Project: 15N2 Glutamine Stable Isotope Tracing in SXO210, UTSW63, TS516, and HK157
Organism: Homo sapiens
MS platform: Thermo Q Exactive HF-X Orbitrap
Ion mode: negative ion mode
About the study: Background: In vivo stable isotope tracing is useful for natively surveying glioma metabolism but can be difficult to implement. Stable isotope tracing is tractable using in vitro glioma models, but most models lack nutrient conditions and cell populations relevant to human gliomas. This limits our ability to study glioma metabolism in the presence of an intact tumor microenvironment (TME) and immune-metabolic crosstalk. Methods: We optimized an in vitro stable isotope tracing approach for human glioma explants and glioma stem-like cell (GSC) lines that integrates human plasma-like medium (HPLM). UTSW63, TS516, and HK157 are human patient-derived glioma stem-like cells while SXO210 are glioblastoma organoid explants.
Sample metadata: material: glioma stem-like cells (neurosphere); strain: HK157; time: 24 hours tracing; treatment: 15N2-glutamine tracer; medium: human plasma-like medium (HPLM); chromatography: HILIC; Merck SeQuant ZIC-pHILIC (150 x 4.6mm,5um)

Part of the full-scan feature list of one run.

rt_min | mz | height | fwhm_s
10.00 | 336.899 | 1.8e5 | 68
10.00 | 264.474 | 9.8e4 | 12
10.00 | 263.976 | 9.6e4 | 13
10.00 | 234.914 | 6.4e4 | 12
10.00 | 174.993 | 5.9e4 | 22
10.00 | 631.957 | 5.2e4 | 13
10.00 | 506.200 | 4.8e4 | 11
10.00 | 411.949 | 4.5e4 | 9
10.00 | 342.000 | 4.3e4 | 12
10.00 | 538.956 | 3.7e4 | 7
10.00 | 132.982 | 3.6e4 | 47
10.02 | 549.953 | 3.3e5 | 13
10.02 | 565.927 | 2.8e5 | 15
10.02 | 402.995 | 1.8e5 | 11
10.02 | 137.941 | 1.7e5 | 15
10.02 | 647.931 | 9.2e4 | 15
10.02 | 217.003 | 9.1e4 | 18
10.02 | 631.944 | 5.2e4 | 16
10.02 | 297.153 | 4.7e4 | 18
10.02 | 184.938 | 4.4e4 | 56
10.02 | 379.136 | 3.7e4 | 7
10.02 | 326.188 | 3.7e4 | 23
10.02 | 338.896 | 3.6e4 | 16
10.04 | 393.073 | 1.4e5 | 8
10.04 | 208.065 | 1.1e5 | 23
10.04 | 252.491 | 8.0e4 | 12
10.04 | 305.571 | 7.0e4 | 12
10.04 | 307.080 | 6.9e4 | 14
10.04 | 293.987 | 6.7e4 | 11
10.04 | 546.942 | 6.5e4 | 8
10.04 | 647.918 | 5.5e4 | 18
10.04 | 360.011 | 4.9e4 | 22
10.04 | 505.782 | 3.6e4 | 5
10.06 | 236.024 | 3.6e5 | 7
10.06 | 335.902 | 6.9e4 | 29
10.06 | 396.866 | 5.3e4 | 19
10.06 | 337.898 | 5.0e4 | 16
10.06 | 484.880 | 3.6e4 | 16
10.06 | 185.082 | 3.6e4 | 32
10.08 | 169.031 | 1.3e5 | 14
